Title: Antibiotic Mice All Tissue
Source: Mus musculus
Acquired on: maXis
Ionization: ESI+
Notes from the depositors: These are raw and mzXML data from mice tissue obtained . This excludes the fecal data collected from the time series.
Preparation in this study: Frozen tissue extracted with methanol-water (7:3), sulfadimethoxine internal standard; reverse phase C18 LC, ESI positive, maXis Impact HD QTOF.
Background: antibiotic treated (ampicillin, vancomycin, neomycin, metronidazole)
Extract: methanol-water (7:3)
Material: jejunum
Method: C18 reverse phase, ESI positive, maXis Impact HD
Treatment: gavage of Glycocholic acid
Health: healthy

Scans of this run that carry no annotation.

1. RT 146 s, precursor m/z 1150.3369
252.0705   137; 374.1845   38; 384.1150   999; 385.0817   78; 385.1187   158; 386.1134   68; 388.1607   35

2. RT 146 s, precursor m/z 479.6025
97.0275   100; 135.0284   51; 136.0277   113; 136.0607   308; 146.0349   55; 152.0568   999; 153.0610   107; 169.0995   55; 176.1274   55; 179.0007   63; 201.1260   87; 231.1002   95; 250.0984   60; 255.0843   64; 261.1420   52; 348.0679   115; 441.2617   79; 444.1584   51; 445.0384   60; 477.2219   116

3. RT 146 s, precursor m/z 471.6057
97.0267   62; 102.0542   48; 136.0614   999; 137.0611   51; 152.0543   506; 171.0786   59; 178.0750   54; 189.0853   108; 204.0773   45; 209.1306   41; 212.0600   48; 216.1280   51; 227.1012   43; 234.1396   52; 236.0048   41; 290.0964   43; 312.1315   51; 330.0625   134; 343.9741   42; 348.0712   148; 427.2322   44; 460.2252   41

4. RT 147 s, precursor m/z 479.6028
97.0318   141; 134.0601   42; 136.0603   389; 137.0624   46; 146.0651   45; 152.0558   999; 153.0594   63; 201.0851   70; 213.0147   45; 213.1278   57; 226.0155   45; 259.0893   41; 281.0975   41; 284.1033   45; 291.0233   50; 322.0266   53; 348.0607   106; 364.0087   55; 400.2023   45; 444.0932   76; 475.2293   48; 477.2055   172

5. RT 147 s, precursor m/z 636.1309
104.0523   51; 136.0604   999; 137.0638   90; 152.0550   307; 166.0641   56; 181.0878   54; 240.0947   55; 268.0986   69; 289.0176   49; 298.9709   52; 302.1327   94; 330.0566   145; 349.0739   53; 374.1535   70; 410.0359   73; 442.2159   54; 444.0728   46; 460.1987   50; 524.0500   63; 551.5984   47

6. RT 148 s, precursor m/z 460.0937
97.0300   213; 110.0753   55; 113.0348   55; 120.0622   40; 126.0633   56; 130.0473   35; 136.0604   999; 137.0615   55; 152.0577   877; 203.0973   43; 220.1048   38; 227.0628   52; 250.0945   38; 258.2040   36; 266.0783   35; 295.1365   48; 330.0526   54; 345.1694   37; 348.0559   61; 372.1824   36; 395.0142   36; 444.0970   41

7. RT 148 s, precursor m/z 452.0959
97.0335   110; 101.0672   37; 112.0522   72; 113.0136   57; 113.0376   63; 116.0690   45; 136.0604   999; 137.0560   106; 152.0557   105; 153.1017   49; 159.0953   40; 165.9134   37; 209.0471   54; 257.1194   41; 280.0894   37; 282.1511   41; 298.1628   47; 303.1776   39; 323.1150   44; 348.0518   53; 389.1324   48; 394.0970   46

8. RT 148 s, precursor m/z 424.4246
97.0276   152; 112.0493   166; 126.0551   181; 136.0623   999; 137.0642   148; 152.0539   596; 153.0598   90; 164.1035   89; 193.1378   91; 197.1266   90; 198.0429   85; 221.1299   127; 242.1456   175; 243.1241   92; 244.1173   92; 268.1210   168; 285.1455   138; 312.0498   99; 330.0620   117; 366.9694   92; 386.1877   96; 408.1333   145

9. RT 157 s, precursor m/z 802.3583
86.0971   345; 185.0912   196; 213.0874   534; 242.1460   141; 243.1121   352; 326.1676   628; 327.1284   194; 331.1225   142; 339.2023   391; 343.2004   216; 442.1540   340; 443.1401   213; 454.2287   945; 455.2263   263; 460.1668   252; 477.1968   520; 478.1996   184; 568.2700   363; 669.3249   188; 784.3585   133; 785.3154   210; 802.3529   999

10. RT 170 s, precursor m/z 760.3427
86.0969   37; 129.1021   54; 185.0919   35; 213.0859   84; 230.1494   30; 249.1064   128; 326.1722   115; 327.1732   22; 377.2010   86; 454.2292   108; 455.2309   28; 478.2520   64; 479.2508   24; 568.2759   33; 607.2918   30; 686.8216   45; 687.3232   38; 736.3387   24; 751.3331   33; 751.8363   40; 752.3479   18; 760.3448   999

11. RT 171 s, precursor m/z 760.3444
86.0951   97; 129.1017   111; 148.0605   95; 185.0935   143; 213.0849   339; 230.1471   94; 249.1064   326; 326.1710   454; 327.1693   55; 343.1921   66; 377.2026   266; 378.2076   48; 426.2278   42; 454.2269   221; 455.2394   116; 478.2474   191; 479.2455   47; 568.2836   88; 607.2932   68; 669.3142   48; 736.3262   43; 760.3423   999

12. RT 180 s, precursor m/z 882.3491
199.1050   58; 207.1069   69; 227.0968   115; 235.1045   153; 284.1301   75; 371.1557   89; 407.1546   103; 456.1695   61; 458.1720   58; 476.1999   999; 477.2080   242; 486.1964   43; 504.1866   61; 504.2116   74; 591.2256   60; 633.2562   111; 634.2560   55; 648.2437   76; 690.2606   58; 777.2947   84; 777.3519   48; 882.3513   530

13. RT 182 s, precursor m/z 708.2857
122.1562   67; 130.0478   65; 187.1052   111; 199.1061   73; 205.1189   168; 207.1122   159; 227.1031   390; 235.1099   155; 302.1333   999; 303.1374   179; 408.1531   84; 417.1646   97; 428.0276   81; 436.2222   70; 480.2026   64; 524.1201   62; 555.7350   60; 633.2615   63; 634.2062   75; 635.2964   61; 639.8206   77; 708.2944   109

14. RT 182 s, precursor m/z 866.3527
199.1069   105; 213.0816   77; 227.1059   171; 229.1125   83; 235.1067   82; 284.1254   290; 292.1345   84; 320.1199   75; 355.1605   299; 356.1519   112; 389.1408   82; 407.1572   151; 442.1922   187; 460.1065   90; 460.2022   999; 461.2000   183; 527.2089   139; 632.2449   131; 633.2622   148; 761.2980   242; 762.3103   162; 866.3621   681

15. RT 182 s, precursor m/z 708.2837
129.1019   69; 185.0885   82; 187.0689   162; 195.1093   59; 205.0769   99; 207.1144   315; 208.1189   94; 209.0904   68; 213.0843   80; 227.1002   167; 235.1050   110; 274.1062   65; 302.0824   59; 302.1331   999; 303.1303   210; 342.1400   69; 399.1491   63; 407.1529   87; 418.1525   68; 439.2050   59; 526.2347   75; 663.3737   59

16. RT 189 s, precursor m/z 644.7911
118.0857   97; 129.0667   41; 133.0591   32; 147.0726   56; 159.1139   149; 187.1081   87; 195.0776   47; 205.1167   999; 206.1236   119; 216.1052   32; 223.0756   32; 227.1142   38; 240.0983   170; 241.0804   30; 258.1077   255; 258.1452   40; 284.1071   36; 304.1882   113; 413.1755   71; 444.1899   35; 528.1942   63; 542.2354   54

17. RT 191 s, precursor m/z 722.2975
115.0873   110; 168.0603   74; 199.1044   256; 201.0913   137; 207.1097   208; 218.1470   86; 227.1035   615; 228.1052   166; 229.1002   95; 235.1073   175; 241.0872   67; 292.1233   107; 316.1505   999; 317.1475   113; 320.1200   73; 342.1495   97; 377.1447   60; 407.1576   163; 488.1831   61; 504.2050   130; 633.2399   110; 722.3022   139

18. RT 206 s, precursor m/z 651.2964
132.1028   107; 133.0621   50; 133.1031   40; 147.0739   43; 159.1117   128; 169.0985   52; 187.1101   134; 190.0841   44; 219.1338   999; 220.0904   45; 220.1340   173; 231.1009   43; 240.0987   160; 241.0809   87; 243.1294   55; 244.0900   41; 254.1571   41; 258.1057   150; 379.1534   48; 386.1836   58; 528.1986   116; 542.2319   54

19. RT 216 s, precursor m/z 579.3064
127.0508   143; 129.1010   249; 173.0555   259; 187.1068   264; 215.1027   493; 216.0988   93; 226.1547   999; 227.1014   94; 227.1509   78; 244.1273   70; 272.1208   346; 273.1250   127; 302.1376   70; 325.2262   215; 326.2310   83; 387.1536   495; 388.1609   113; 458.2277   90; 472.2785   938; 473.2809   189; 486.2160   136; 525.3396   99

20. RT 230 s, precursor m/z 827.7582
84.0790   92; 102.0521   163; 106.0422   101; 129.1029   999; 167.1199   99; 172.0650   122; 183.1502   124; 184.1544   130; 185.0907   149; 195.0737   97; 195.1162   102; 211.1398   153; 213.0848   131; 216.1470   145; 226.1204   380; 227.0941   99; 230.1082   110; 235.0970   119; 244.1277   162; 313.1725   91; 387.1565   93; 746.1036   102

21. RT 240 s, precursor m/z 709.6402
84.0822   267; 106.0501   170; 110.0712   117; 129.1008   999; 136.0780   84; 183.1452   92; 187.0719   95; 187.1495   96; 189.0842   129; 201.1152   92; 209.0872   144; 211.1416   94; 212.1032   86; 213.0844   94; 215.1374   98; 216.1357   117; 217.0792   91; 226.1162   114; 240.1328   110; 244.1240   137; 258.1078   120; 619.3384   89

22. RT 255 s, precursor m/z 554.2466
114.0618   39; 148.0001   83; 159.1142   40; 198.0762   40; 213.0946   39; 216.1388   41; 230.1037   39; 233.0832   41; 265.2023   45; 440.2578   41; 480.2933   44; 488.2254   47; 500.2319   56; 518.2253   145; 519.2195   59; 535.2063   40; 536.2266   215; 537.2292   39; 538.2328   56; 539.3055   40; 548.2466   43; 554.2451   999

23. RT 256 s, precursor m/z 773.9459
126.0211   49; 337.2506   35; 338.2549   12; 355.2632   25; 450.2669   10; 462.2664   220; 463.2708   69; 464.2674   24; 480.2758   999; 481.2806   290; 482.2801   77; 483.2510   14; 483.2818   15; 498.2878   216; 499.2896   66; 500.2920   18; 516.2985   69; 517.3039   25

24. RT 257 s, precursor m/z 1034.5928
126.0219   27; 337.2532   23; 355.2622   21; 450.2665   11; 462.2669   202; 463.2700   66; 464.2720   18; 480.2768   999; 481.2808   328; 482.2782   102; 483.2786   20; 498.2878   237; 499.2908   74; 500.2911   24; 516.2983   76; 517.2985   23; 518.2987   11; 1031.5901   60; 1032.5925   44

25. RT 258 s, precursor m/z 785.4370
126.0210   49; 337.2365   54; 462.2668   278; 463.2686   126; 464.2581   50; 480.2783   999; 481.2792   369; 482.2829   130; 483.2848   68; 498.2856   316; 499.2978   93; 500.2658   23; 500.2920   25; 516.3005   154; 517.2927   51; 520.2735   112; 521.2808   23; 533.3237   78; 535.3312   24; 538.2798   869; 539.2820   302; 540.2812   120

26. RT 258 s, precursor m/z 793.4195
126.0211   202; 161.1306   52; 205.0958   45; 337.2507   53; 338.2570   39; 355.2585   51; 462.2601   347; 463.2739   75; 464.2635   46; 480.2751   999; 481.2804   235; 482.2805   123; 498.2923   143; 499.2942   76; 500.2083   34; 500.2413   44; 500.2859   56; 517.3428   36; 538.2069   40; 538.2831   458; 539.2807   46; 540.2806   88

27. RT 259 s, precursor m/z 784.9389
126.0179   80; 208.0651   29; 355.2662   52; 462.2669   225; 463.2779   88; 464.2648   43; 480.1663   35; 480.2765   999; 481.2809   275; 482.2738   73; 498.2485   59; 498.2908   311; 499.2911   88; 500.2487   31; 502.2566   59; 516.2969   142; 517.2959   31; 520.2719   36; 533.3268   86; 538.2803   673; 539.2814   203; 540.2769   87

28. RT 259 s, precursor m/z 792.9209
126.0175   73; 136.0764   75; 238.0899   39; 282.1104   39; 337.2426   70; 344.1777   40; 438.2686   37; 462.2668   244; 480.2782   999; 481.2818   341; 482.2826   120; 483.2713   76; 498.2873   268; 499.2408   56; 499.2796   60; 516.2441   53; 516.3043   94; 538.1184   37; 538.2142   62; 538.2740   322; 539.2923   135; 644.2998   38

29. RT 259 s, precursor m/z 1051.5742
204.0819   78; 462.2652   73; 480.2758   614; 481.2808   162; 498.2840   388; 499.2815   133; 514.2825   133; 516.2850   152; 517.3105   116; 532.2816   176; 533.3126   151; 534.3011   77; 535.3276   95; 538.2099   81; 538.2784   999; 539.2957   339; 540.2816   151; 554.2745   101; 1031.5713   447; 1032.5939   305; 1033.6349   82; 1034.6006   63

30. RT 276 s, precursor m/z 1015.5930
126.0179   31; 319.2342   40; 337.2486   78; 462.2656   999; 463.2753   310; 464.2751   119; 465.2632   27; 480.1993   68; 480.2784   839; 481.2827   256; 482.2964   85; 498.2870   825; 499.2417   49; 499.3018   166; 500.2926   43; 501.2923   42; 516.2925   384; 517.2952   79; 519.2639   27; 538.2767   33; 1013.5023   29; 1015.5997   50
